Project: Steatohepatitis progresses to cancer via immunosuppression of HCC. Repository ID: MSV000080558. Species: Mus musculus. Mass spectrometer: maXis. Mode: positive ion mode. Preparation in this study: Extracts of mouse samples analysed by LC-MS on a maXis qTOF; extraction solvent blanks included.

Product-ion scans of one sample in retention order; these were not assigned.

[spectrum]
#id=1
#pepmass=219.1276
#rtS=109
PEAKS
86.0957	74%,
87.1008	9%,
110.0709	40%,
129.1014	6%,
156.0752	100%,
157.0762	6%,
157.1320	91%,
158.1367	6%,
185.1014	4%,
185.1251	40%,
207.1243	6%,
219.1279	48%

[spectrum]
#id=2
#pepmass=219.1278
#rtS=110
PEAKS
84.0836	5%,
86.0957	51%,
110.0703	25%,
156.0750	48%,
157.0658	5%,
157.1315	100%,
158.1351	14%,
185.1251	27%,
219.1306	28%

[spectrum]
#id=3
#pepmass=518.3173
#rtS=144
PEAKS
86.0961	19%,
187.1417	27%,
197.1256	14%,
203.1379	20%,
215.1365	13%,
280.1627	12%,
298.1750	19%,
304.1843	7%,
316.1859	7%,
411.2554	9%,
429.2686	12%,
515.3008	7%,
516.3059	13%,
518.3138	100%

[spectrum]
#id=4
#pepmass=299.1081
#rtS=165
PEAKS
86.0963	7%,
107.9943	4%,
110.0712	6%,
120.0800	9%,
134.1009	4%,
173.1296	3%,
209.1366	6%,
249.0339	3%,
260.7780	4%,
279.1344	5%,
281.1333	3%,
282.1270	5%,
297.1669	5%,
299.1080	100%

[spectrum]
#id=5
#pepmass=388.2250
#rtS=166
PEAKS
86.0965	100%,
120.0793	35%,
173.1267	51%,
213.1566	31%,
255.1446	30%,
258.1445	38%,
272.1673	28%,
283.1355	25%,
316.1941	25%,
377.2072	25%,
379.2159	27%,
379.7188	28%,
386.2152	27%,
388.2214	35%

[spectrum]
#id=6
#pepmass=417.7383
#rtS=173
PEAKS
86.0960	32%,
120.0796	100%,
121.0814	12%,
129.1025	10%,
143.1157	19%,
147.1133	17%,
156.0746	9%,
157.1322	14%,
187.0676	10%,
205.0973	21%,
260.1926	11%,
331.2366	11%,
416.1767	9%,
417.7382	99%

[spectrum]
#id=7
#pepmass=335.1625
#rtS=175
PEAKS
84.0779	8%,
86.0971	24%,
120.0793	55%,
148.0598	9%,
149.0572	17%,
159.0587	10%,
177.1009	63%,
197.1189	10%,
204.1208	14%,
205.0993	100%,
206.0993	21%,
219.1478	9%,
317.1474	27%,
319.1547	9%

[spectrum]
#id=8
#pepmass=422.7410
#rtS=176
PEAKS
86.0946	18%,
120.0789	5%,
130.0850	7%,
147.1108	20%,
156.0999	7%,
200.1378	5%,
201.1215	100%,
202.1254	10%,
229.1151	31%,
244.0895	16%,
260.1965	8%,
413.7309	7%,
421.1725	6%,
422.7411	51%

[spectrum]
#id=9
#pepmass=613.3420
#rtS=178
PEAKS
120.0791	43%,
157.1323	29%,
187.0696	33%,
212.1042	35%,
283.1377	30%,
519.2789	35%,
554.8067	42%,
555.3126	54%,
585.3303	31%,
610.3154	41%,
610.3349	49%,
610.8217	50%,
611.2903	32%,
613.3430	100%

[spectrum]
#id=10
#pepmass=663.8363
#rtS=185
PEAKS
86.0945	11%,
120.0817	12%,
132.0972	8%,
136.0750	13%,
158.0963	10%,
159.0901	8%,
201.1215	15%,
203.1212	13%,
229.1523	40%,
230.1521	8%,
660.3355	8%,
660.8168	10%,
661.3502	16%,
663.8355	100%

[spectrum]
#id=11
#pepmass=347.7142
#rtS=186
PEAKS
86.0960	100%,
87.1010	13%,
110.0683	25%,
120.0820	12%,
132.1003	52%,
143.1159	21%,
203.1326	14%,
206.1292	10%,
223.1539	25%,
233.1380	15%,
251.1501	51%,
282.1695	21%,
292.2088	10%,
344.1740	15%

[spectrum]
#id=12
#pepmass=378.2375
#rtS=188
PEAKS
86.0952	37%,
120.0789	94%,
132.1016	29%,
136.0744	35%,
185.1645	100%,
213.1593	53%,
230.0827	25%,
233.1629	49%,
261.1581	43%,
262.1637	32%,
315.0883	27%,
368.2010	37%,
376.2169	79%,
376.6647	38%

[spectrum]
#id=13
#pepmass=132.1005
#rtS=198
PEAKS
86.0944	19%,
112.0231	19%,
112.9879	13%,
113.9646	17%,
132.0990	100%

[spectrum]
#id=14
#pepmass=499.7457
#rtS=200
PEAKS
86.0963	18%,
136.0749	23%,
147.1107	8%,
201.1215	100%,
202.1219	9%,
229.1166	51%,
229.1532	18%,
230.1205	9%,
278.1501	14%,
330.1609	7%,
380.1423	9%,
490.7428	41%,
491.2438	16%,
499.7483	46%

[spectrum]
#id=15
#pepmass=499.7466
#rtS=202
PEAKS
86.0964	21%,
136.0742	18%,
141.1020	9%,
147.1133	9%,
201.1222	100%,
215.1359	10%,
217.0790	14%,
229.1165	50%,
229.1525	19%,
380.1446	8%,
490.7432	19%,
491.2411	15%,
497.7653	8%,
499.7455	29%

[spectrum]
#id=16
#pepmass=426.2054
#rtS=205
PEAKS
86.0973	8%,
113.9417	4%,
136.0772	4%,
180.1003	100%,
181.1055	10%,
305.1834	37%,
426.2080	5%

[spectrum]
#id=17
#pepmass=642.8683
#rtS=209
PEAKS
129.1025	33%,
171.1130	31%,
185.1279	32%,
187.1104	41%,
215.1367	38%,
228.1372	32%,
639.2841	41%,
639.8300	33%,
639.8801	49%,
640.3339	49%,
640.3757	59%,
640.4276	33%,
641.2824	34%,
642.8652	100%

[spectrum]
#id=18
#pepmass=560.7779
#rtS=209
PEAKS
86.0964	100%,
120.0786	55%,
132.1014	55%,
136.0741	38%,
213.0869	26%,
215.1376	27%,
223.1054	74%,
231.1714	36%,
251.1021	59%,
380.1417	62%,
398.1652	39%,
493.2255	31%,
495.2251	31%,
551.7689	42%

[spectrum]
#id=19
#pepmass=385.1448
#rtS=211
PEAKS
77.0433	11%,
84.0806	12%,
129.1008	11%,
156.0777	20%,
211.1831	11%,
248.1146	11%,
282.0835	10%,
321.7698	14%,
323.1212	10%,
334.1366	12%,
337.7013	15%,
364.2247	10%,
375.1165	12%,
385.1468	100%

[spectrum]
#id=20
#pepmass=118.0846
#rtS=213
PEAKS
100.0725	9%,
118.0852	100%

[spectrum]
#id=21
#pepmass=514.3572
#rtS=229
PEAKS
86.0961	69%,
120.0781	39%,
129.1026	32%,
143.1190	34%,
159.0868	33%,
217.1362	21%,
229.1210	20%,
229.1538	100%,
270.1809	51%,
383.2638	66%,
439.2116	23%,
505.7696	24%,
512.2289	25%,
514.3616	75%

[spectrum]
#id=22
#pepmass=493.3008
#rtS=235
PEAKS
86.0956	44%,
136.0736	99%,
137.0771	20%,
160.1327	62%,
207.1114	76%,
217.1286	19%,
228.1259	20%,
235.1087	66%,
259.2008	100%,
334.1735	96%,
360.2172	18%,
411.2484	21%,
491.3186	23%,
493.2990	32%

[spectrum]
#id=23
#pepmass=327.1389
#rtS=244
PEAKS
157.1002	10%,
210.1217	10%,
247.2398	13%,
280.9231	10%,
281.1801	9%,
285.1421	11%,
290.2302	9%,
295.1269	12%,
304.6674	9%,
305.6987	10%,
306.0189	9%,
308.2621	9%,
311.2906	19%,
327.1372	100%

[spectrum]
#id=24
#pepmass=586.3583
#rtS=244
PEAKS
86.0947	7%,
120.0787	7%,
121.0811	7%,
183.1438	10%,
211.1455	13%,
217.1311	5%,
229.1516	26%,
342.2394	6%,
343.1635	100%,
344.1666	7%,
571.4255	5%,
584.3193	11%,
584.3859	6%,
586.3599	52%

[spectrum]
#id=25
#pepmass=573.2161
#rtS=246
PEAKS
86.0961	7%,
110.0694	11%,
120.0802	17%,
159.0882	13%,
240.1022	7%,
311.1323	7%,
313.1641	6%,
468.5065	5%,
487.2364	5%,
527.0078	6%,
542.5385	9%,
544.2875	5%,
554.9272	5%,
573.2162	100%

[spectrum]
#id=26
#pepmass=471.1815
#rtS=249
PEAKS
86.0969	24%,
109.0279	15%,
177.1620	16%,
183.1540	16%,
185.1620	23%,
190.9758	16%,
298.1850	16%,
364.2471	19%,
385.1301	22%,
386.1982	15%,
450.9126	18%,
468.3076	18%,
469.2426	21%,
471.1820	100%

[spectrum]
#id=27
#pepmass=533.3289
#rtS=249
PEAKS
136.0746	16%,
201.0815	11%,
257.1827	100%,
258.1832	24%,
411.2462	8%,
420.2499	9%,
446.8834	9%,
458.1788	10%,
469.2487	8%,
488.8836	8%,
518.2656	9%,
530.3430	13%,
531.2996	12%,
533.3287	16%

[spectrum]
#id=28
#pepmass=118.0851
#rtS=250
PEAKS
116.9851	8%,
117.0692	13%,
118.0442	17%,
118.0843	100%

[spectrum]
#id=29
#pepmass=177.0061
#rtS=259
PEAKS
91.0537	37%,
116.9706	62%,
123.1133	42%,
131.0031	100%,
136.9274	27%,
149.0107	85%,
150.0657	35%,
151.0121	50%,
159.0165	42%,
167.0288	62%

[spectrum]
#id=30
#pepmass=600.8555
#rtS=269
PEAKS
86.0951	14%,
141.0650	7%,
171.1129	5%,
187.0718	12%,
244.0885	12%,
270.1812	9%,
329.1812	8%,
357.1705	13%,
428.2140	7%,
463.2712	8%,
541.2966	9%,
547.3264	10%,
549.3322	6%,
600.8554	100%

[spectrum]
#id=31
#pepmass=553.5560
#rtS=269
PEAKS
86.0947	100%,
104.0539	39%,
147.1116	29%,
161.0712	22%,
169.1335	36%,
286.1290	27%,
350.6955	20%,
431.1867	21%,
442.2552	26%,
472.2768	75%,
493.2364	23%,
520.3188	19%,
542.3060	22%,
549.3023	59%

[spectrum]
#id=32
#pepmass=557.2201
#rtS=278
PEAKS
77.0407	2%,
86.0962	4%,
167.0992	3%,
261.0416	3%,
372.4012	2%,
385.1332	3%,
434.8301	3%,
495.7978	3%,
536.2404	4%,
545.8230	2%,
554.1974	2%,
554.2501	19%,
555.2549	4%,
557.2196	100%

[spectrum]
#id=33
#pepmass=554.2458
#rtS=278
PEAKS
136.0593	15%,
173.0735	30%,
191.0931	15%,
345.1374	16%,
363.1416	16%,
385.1489	20%,
448.1623	20%,
500.2180	18%,
501.2229	16%,
535.2501	22%,
536.2433	20%,
539.2760	16%,
552.1945	19%,
554.2419	100%

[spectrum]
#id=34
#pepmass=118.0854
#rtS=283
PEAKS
117.9828	8%,
118.0644	9%,
118.0874	100%,
118.1219	13%

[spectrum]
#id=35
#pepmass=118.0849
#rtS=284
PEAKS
105.0195	10%,
118.0824	100%

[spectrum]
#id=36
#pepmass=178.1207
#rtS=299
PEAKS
91.0521	9%,
98.9876	12%,
112.9948	10%,
119.0527	15%,
125.0204	17%,
130.9954	14%,
137.0174	5%,
149.0107	16%,
156.0333	12%,
157.0114	11%,
167.9676	9%,
175.0819	9%,
178.1190	100%

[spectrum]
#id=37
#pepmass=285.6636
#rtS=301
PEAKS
185.0852	23%,
206.1118	17%,
215.1162	89%,
218.1207	17%,
224.1234	100%,
233.1278	73%,
242.1328	77%,
251.1404	40%,
254.1424	29%,
260.1454	70%,
263.1530	18%,
272.1003	19%,
272.1525	97%,
274.1559	23%

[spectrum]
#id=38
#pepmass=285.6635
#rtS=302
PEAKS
104.8600	17%,
197.1004	18%,
206.1134	51%,
215.1158	37%,
224.1214	74%,
227.1291	17%,
233.1293	91%,
234.1372	17%,
242.1333	100%,
251.1408	41%,
260.1460	58%,
263.1492	51%,
272.1515	42%,
274.1553	26%

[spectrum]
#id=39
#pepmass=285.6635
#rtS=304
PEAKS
143.0508	20%,
196.1101	20%,
215.1177	42%,
224.1250	100%,
233.1256	56%,
242.1344	46%,
254.1528	36%,
256.1256	24%,
260.1389	25%,
263.1558	19%,
272.0957	19%,
272.1508	29%,
274.1523	36%,
283.1623	27%

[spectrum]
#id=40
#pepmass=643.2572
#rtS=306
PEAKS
121.0820	6%,
185.0500	6%,
212.0662	6%,
223.1010	6%,
299.1126	8%,
367.1286	7%,
375.1418	6%,
411.1939	8%,
441.0535	7%,
475.2137	6%,
480.9773	7%,
619.2892	13%,
632.8161	6%,
643.2543	100%

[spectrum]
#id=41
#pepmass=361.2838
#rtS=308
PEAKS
107.0819	27%,
123.0518	20%,
186.1368	13%,
213.1663	16%,
226.2729	13%,
279.1292	16%,
290.2105	16%,
291.6900	14%,
292.1558	14%,
308.1723	22%,
326.1746	20%,
326.2809	14%,
343.2125	14%,
361.2848	100%

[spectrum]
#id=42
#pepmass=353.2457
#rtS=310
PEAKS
145.1002	20%,
195.1141	24%,
210.1422	14%,
246.1646	20%,
249.0309	14%,
253.1555	22%,
258.1596	17%,
271.1719	29%,
282.1357	19%,
285.1833	21%,
317.2242	17%,
323.1564	18%,
351.2242	14%,
353.2406	100%

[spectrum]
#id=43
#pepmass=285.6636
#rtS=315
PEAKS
153.0174	16%,
185.0919	19%,
206.1088	39%,
215.1170	76%,
219.0657	13%,
224.1205	100%,
233.1273	64%,
242.1319	28%,
254.1448	63%,
260.1418	67%,
263.1475	55%,
264.1530	16%,
272.1534	98%,
274.1500	19%

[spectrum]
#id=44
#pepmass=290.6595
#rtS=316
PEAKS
112.9858	14%,
131.0004	20%,
131.0871	16%,
215.1912	17%,
243.0853	13%,
246.9614	17%,
251.1004	14%,
252.1368	19%,
260.2308	14%,
261.1371	21%,
270.1447	22%,
273.1360	40%,
279.1554	100%,
289.1221	16%

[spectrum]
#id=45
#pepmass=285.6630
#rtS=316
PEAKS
121.0996	16%,
199.0984	14%,
205.1809	13%,
206.1145	22%,
215.1182	41%,
224.1200	100%,
224.8325	12%,
233.1281	29%,
235.1295	13%,
242.1330	40%,
245.1333	12%,
254.1436	45%,
263.1471	59%,
272.1582	23%

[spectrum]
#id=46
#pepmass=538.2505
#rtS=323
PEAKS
86.0951	8%,
163.1446	11%,
194.0680	12%,
219.9934	8%,
255.9758	8%,
261.0272	8%,
489.3763	10%,
495.3176	16%,
498.4856	13%,
500.2263	9%,
502.2209	21%,
520.2387	11%,
521.2379	9%,
538.2546	100%

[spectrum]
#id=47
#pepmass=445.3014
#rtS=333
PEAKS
119.0813	9%,
143.0833	6%,
167.0228	9%,
173.1304	7%,
187.0273	6%,
223.1204	6%,
297.1841	8%,
318.1665	8%,
339.1271	6%,
354.6708	8%,
409.2162	7%,
443.2594	8%,
443.3130	8%,
445.3018	100%

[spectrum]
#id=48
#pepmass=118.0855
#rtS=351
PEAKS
76.9311	5%,
118.0848	100%

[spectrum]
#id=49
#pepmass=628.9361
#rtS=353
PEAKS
135.1100	9%,
175.1460	12%,
189.1606	16%,
201.1623	10%,
355.2608	18%,
357.2790	91%,
358.2817	14%,
413.2337	45%,
431.2431	53%,
432.2655	10%,
449.2555	100%,
450.2582	33%,
563.3909	8%,
608.4163	9%

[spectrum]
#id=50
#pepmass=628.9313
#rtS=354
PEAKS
156.9474	15%,
339.2686	17%,
357.2773	99%,
358.2791	17%,
373.0784	16%,
395.2246	15%,
413.2379	16%,
431.2417	27%,
432.2519	16%,
449.2570	100%,
450.2549	21%,
489.7243	17%,
572.4039	14%,
627.3445	21%

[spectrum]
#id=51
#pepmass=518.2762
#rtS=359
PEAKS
166.1168	11%,
395.2277	17%,
413.2369	51%,
414.2360	15%,
431.2431	83%,
432.2467	15%,
437.2583	9%,
449.2522	44%,
467.2072	8%,
467.2675	52%,
495.2652	80%,
496.2667	23%,
515.3525	100%,
516.3454	34%

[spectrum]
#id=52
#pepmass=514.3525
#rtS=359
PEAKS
143.0684	4%,
177.0601	4%,
217.2028	5%,
380.2889	4%,
395.2275	7%,
398.7065	4%,
413.2339	22%,
431.2450	15%,
449.2542	19%,
467.2706	15%,
484.3340	6%,
495.2585	19%,
512.3730	6%,
514.3517	100%

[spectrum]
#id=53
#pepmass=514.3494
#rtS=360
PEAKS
212.0822	16%,
323.1541	12%,
329.0942	11%,
358.1895	12%,
412.2529	14%,
415.2320	11%,
447.2572	26%,
449.2425	19%,
457.1709	12%,
484.3423	21%,
485.3449	12%,
504.7755	11%,
512.3468	14%,
514.3537	100%

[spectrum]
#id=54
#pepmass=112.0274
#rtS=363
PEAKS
84.0180	16%,
88.0047	25%,
89.0024	17%,
93.0210	17%,
97.0085	23%,
98.0073	17%,
100.0130	47%,
107.9585	11%,
109.0225	19%,
112.0280	100%

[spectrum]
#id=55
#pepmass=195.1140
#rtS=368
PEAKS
113.9353	17%,
120.0791	21%,
135.0408	100%,
152.0790	16%,
157.0172	40%,
166.9860	17%,
171.0261	18%,
172.9736	25%,
177.1208	16%,
179.0670	15%,
181.1152	21%,
182.1566	20%,
183.1191	23%,
185.9857	17%

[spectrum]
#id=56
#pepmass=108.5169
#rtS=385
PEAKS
77.9974	53%,
87.0066	100%,
95.0095	59%,
105.0283	43%

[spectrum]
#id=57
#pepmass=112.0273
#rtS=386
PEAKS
88.0024	21%,
93.0196	43%,
98.0089	97%,
99.0210	34%,
106.0137	24%,
109.0173	17%,
112.0263	100%

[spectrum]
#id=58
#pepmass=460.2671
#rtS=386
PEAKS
119.0857	82%,
121.0939	16%,
123.1208	16%,
159.0255	17%,
195.1740	15%,
205.1615	21%,
233.1868	15%,
281.1346	35%,
327.1721	17%,
373.2325	18%,
406.0205	15%,
415.2083	92%,
457.3710	19%,
460.2675	100%

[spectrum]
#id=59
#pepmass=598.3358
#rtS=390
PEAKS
111.0801	5%,
159.1167	6%,
162.0527	60%,
173.1343	6%,
190.0494	20%,
208.0596	100%,
209.0657	9%,
245.1460	6%,
254.1974	5%,
273.1981	5%,
355.2622	39%,
356.2620	7%,
562.3193	6%,
580.3100	6%

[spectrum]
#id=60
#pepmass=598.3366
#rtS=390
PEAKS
144.0433	4%,
162.0539	35%,
190.0473	20%,
208.0590	100%,
209.0665	8%,
335.2537	5%,
355.2624	29%,
356.2643	9%,
480.2737	4%,
561.2209	5%,
563.3267	7%,
575.3218	6%,
580.3196	5%,
598.3377	15%

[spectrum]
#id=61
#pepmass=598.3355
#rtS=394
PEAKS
159.1130	4%,
162.0531	49%,
163.0551	12%,
190.0475	16%,
208.0587	100%,
209.0573	5%,
227.1737	4%,
355.2603	35%,
356.2630	11%,
562.3140	7%,
580.3325	6%,
581.3241	7%

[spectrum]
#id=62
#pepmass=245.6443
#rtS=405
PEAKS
83.0848	16%,
96.0895	13%,
105.0657	13%,
124.0844	14%,
157.0602	15%,
171.0659	14%,
184.0934	24%,
191.0171	17%,
191.1000	15%,
198.1099	13%,
225.1367	34%,
233.1082	18%,
234.1387	100%,
243.1398	13%

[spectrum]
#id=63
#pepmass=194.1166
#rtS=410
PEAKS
82.9817	8%,
131.0020	13%,
133.0821	8%,
135.0403	15%,
142.9392	4%,
152.9318	7%,
167.0215	6%,
186.1170	10%,
194.1136	100%

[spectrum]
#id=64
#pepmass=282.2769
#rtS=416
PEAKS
123.0817	9%,
136.9254	14%,
154.9367	19%,
156.9800	9%,
218.1066	10%,
240.1021	9%,
248.8263	9%,
249.1303	15%,
252.2581	12%,
259.1213	12%,
261.1321	10%,
263.0034	10%,
265.1573	10%,
282.2766	100%

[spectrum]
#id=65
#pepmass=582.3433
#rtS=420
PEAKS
146.0579	55%,
174.0546	25%,
187.0297	8%,
192.0624	100%,
193.0698	20%,
245.1521	13%,
355.2602	41%,
356.2597	9%,
357.2602	8%,
373.2671	12%,
515.3080	10%,
561.3085	13%,
562.3202	8%,
567.3181	7%

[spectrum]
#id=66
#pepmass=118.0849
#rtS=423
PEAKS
99.9221	5%,
118.0843	100%

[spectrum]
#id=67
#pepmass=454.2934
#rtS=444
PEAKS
111.0814	13%,
147.0787	13%,
171.1063	13%,
220.0289	16%,
292.3125	15%,
294.9083	14%,
313.2701	72%,
314.2735	16%,
351.1837	22%,
358.1264	16%,
368.7895	14%,
422.3140	13%,
436.2879	16%,
454.2963	100%

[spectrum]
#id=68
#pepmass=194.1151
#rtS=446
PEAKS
131.0013	8%,
135.0391	10%,
136.0429	20%,
141.0316	14%,
150.0630	13%,
157.0225	5%,
163.0851	8%,
165.0474	11%,
166.0990	13%,
180.0945	19%,
194.1128	100%

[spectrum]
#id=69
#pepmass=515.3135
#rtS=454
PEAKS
104.1057	54%,
146.9802	10%,
163.0134	4%,
313.2733	14%,
314.2713	6%,
459.2452	100%,
460.2476	12%,
478.3281	13%,
479.3317	5%,
515.3124	68%

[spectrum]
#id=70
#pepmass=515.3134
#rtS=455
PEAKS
104.1067	39%,
146.9798	15%,
181.0229	18%,
220.1343	13%,
258.9141	11%,
313.2754	13%,
441.2885	21%,
457.3184	11%,
459.2447	100%,
459.4481	12%,
460.2538	25%,
512.8120	15%,
513.3639	18%,
515.3108	57%

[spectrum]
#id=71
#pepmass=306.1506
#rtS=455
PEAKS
136.9343	30%,
176.0925	36%,
187.0399	33%,
222.8487	32%,
245.1546	34%,
247.1588	44%,
256.9969	35%,
265.1253	42%,
265.1406	46%,
268.1425	44%,
277.1480	100%,
295.1812	39%,
295.6970	45%,
304.3034	56%

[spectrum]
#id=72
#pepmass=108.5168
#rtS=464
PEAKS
87.0042	100%,
95.0090	54%

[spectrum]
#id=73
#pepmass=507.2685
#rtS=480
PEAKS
104.1053	43%,
125.0002	19%,
166.0625	5%,
176.9896	6%,
184.0716	100%,
185.0748	6%,
194.9995	12%,
313.2720	8%,
327.2863	7%,
507.2680	84%

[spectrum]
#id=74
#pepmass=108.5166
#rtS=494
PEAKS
77.0038	36%,
87.0039	100%,
96.0059	23%,
98.0130	24%,
99.9419	8%,
105.0123	20%

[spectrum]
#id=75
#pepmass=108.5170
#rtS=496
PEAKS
87.0057	53%,
95.0167	13%,
96.0096	100%,
97.9455	16%,
98.0138	23%,
105.0300	22%

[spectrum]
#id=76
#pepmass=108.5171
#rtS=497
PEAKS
77.9988	11%,
87.0036	100%,
96.0099	25%,
96.0418	11%,
98.0131	20%,
106.0121	12%

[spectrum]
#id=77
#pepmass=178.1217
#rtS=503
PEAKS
100.9849	7%,
102.9462	16%,
119.0471	25%,
133.0048	6%,
135.0625	10%,
135.9273	9%,
137.9601	10%,
140.9945	6%,
146.0124	8%,
149.0038	8%,
155.9743	7%,
167.0187	5%,
168.9766	12%,
178.1191	100%

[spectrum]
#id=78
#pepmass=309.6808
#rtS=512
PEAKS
97.9911	12%,
121.1031	19%,
147.1170	14%,
231.1532	40%,
240.1638	37%,
248.1389	14%,
257.1437	20%,
266.1525	37%,
269.1523	27%,
276.1325	13%,
278.1605	22%,
292.2588	30%,
299.1985	100%,
299.6928	22%

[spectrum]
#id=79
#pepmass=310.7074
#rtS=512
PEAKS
240.1607	45%,
241.1688	7%,
249.1657	22%,
257.1436	8%,
265.2462	6%,
278.1595	8%,
287.6986	9%,
292.2600	8%,
293.2297	7%,
299.1998	100%,
299.7002	57%,
308.2065	10%,
309.1276	7%,
310.7073	8%

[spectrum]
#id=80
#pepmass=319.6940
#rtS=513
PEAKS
113.9618	100%,
119.0815	17%,
139.9850	83%,
141.9806	55%,
149.1321	24%,
154.9886	51%,
176.1540	26%,
207.1693	22%,
219.1692	18%,
233.1849	17%,
234.1987	55%,
276.9279	18%,
308.6981	29%,
309.1923	32%

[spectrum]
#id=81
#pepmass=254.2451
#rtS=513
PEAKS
82.9808	49%,
100.0770	64%,
112.1153	54%,
130.9964	72%,
132.9575	49%,
135.1166	100%,
139.1118	92%,
149.1290	49%,
162.9689	56%,
167.0549	49%,
206.9897	59%,
215.1233	51%,
219.2170	74%,
236.1174	100%

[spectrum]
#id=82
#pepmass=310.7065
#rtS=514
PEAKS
135.1173	18%,
147.1143	11%,
215.1790	16%,
231.1598	15%,
240.1633	28%,
258.1716	13%,
287.6938	23%,
288.1811	11%,
299.1992	100%,
299.7006	58%,
300.2024	20%,
308.2045	29%,
308.6947	11%,
309.1480	12%

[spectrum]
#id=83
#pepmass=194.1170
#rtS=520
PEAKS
114.9522	7%,
120.0789	10%,
131.9506	11%,
135.0465	25%,
148.0721	9%,
152.9316	7%,
155.9686	7%,
164.9516	10%,
167.0224	12%,
168.9974	8%,
170.9706	10%,
177.0047	8%,
177.0514	6%,
194.1131	100%

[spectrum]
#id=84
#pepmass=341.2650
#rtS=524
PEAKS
86.0611	9%,
117.9597	10%,
169.0033	10%,
179.9745	13%,
182.9050	10%,
215.9003	9%,
230.9259	18%,
231.1647	13%,
279.2221	10%,
295.9039	10%,
321.1723	11%,
322.9810	19%,
334.8571	13%,
341.2633	100%

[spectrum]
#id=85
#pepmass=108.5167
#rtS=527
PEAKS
87.0053	100%,
92.0014	32%,
95.0172	32%,
96.0101	92%,
98.0132	31%

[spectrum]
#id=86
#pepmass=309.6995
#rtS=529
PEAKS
147.1198	10%,
239.1599	38%,
248.1584	18%,
257.1652	20%,
259.1671	10%,
265.2156	10%,
286.6837	13%,
287.1890	11%,
295.6918	23%,
298.1882	100%,
298.6933	72%,
299.1919	12%,
307.1953	32%,
307.6926	37%

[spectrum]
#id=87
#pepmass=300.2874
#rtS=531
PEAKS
90.9780	70%,
91.0528	98%,
97.0997	74%,
121.0941	54%,
124.0875	57%,
151.1131	61%,
156.8886	54%,
215.1815	72%,
234.9309	70%,
266.2782	59%,
266.9073	67%,
282.2658	100%,
283.2337	63%,
283.2698	83%

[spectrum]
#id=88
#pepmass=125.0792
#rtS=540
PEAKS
78.0344	44%,
84.0535	44%,
84.9595	80%,
102.9689	50%,
108.9627	41%,
114.9656	46%,
116.9713	100%,
117.9484	46%

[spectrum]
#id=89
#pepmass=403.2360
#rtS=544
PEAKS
173.0850	4%,
174.0664	5%,
174.0892	8%,
188.1047	20%,
202.1195	6%,
216.1344	6%,
228.1345	16%,
304.1510	6%,
345.1569	5%,
347.1736	11%,
357.2750	6%,
373.1906	7%,
374.1950	5%,
403.2361	100%

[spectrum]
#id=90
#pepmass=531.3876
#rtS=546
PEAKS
147.0784	4%,
166.9646	5%,
195.0015	8%,
206.1987	4%,
251.1010	5%,
254.9667	4%,
259.9569	4%,
328.9285	4%,
341.2977	5%,
357.0499	5%,
394.2584	4%,
434.3100	6%,
477.7056	4%,
531.3889	100%

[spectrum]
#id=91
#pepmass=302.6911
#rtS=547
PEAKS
171.1127	11%,
177.1616	11%,
209.8844	12%,
232.1395	16%,
239.1244	12%,
241.1529	19%,
250.1622	49%,
277.1692	10%,
284.8119	11%,
291.1826	100%,
291.6837	25%,
293.1496	12%,
300.1932	23%,
300.6904	14%
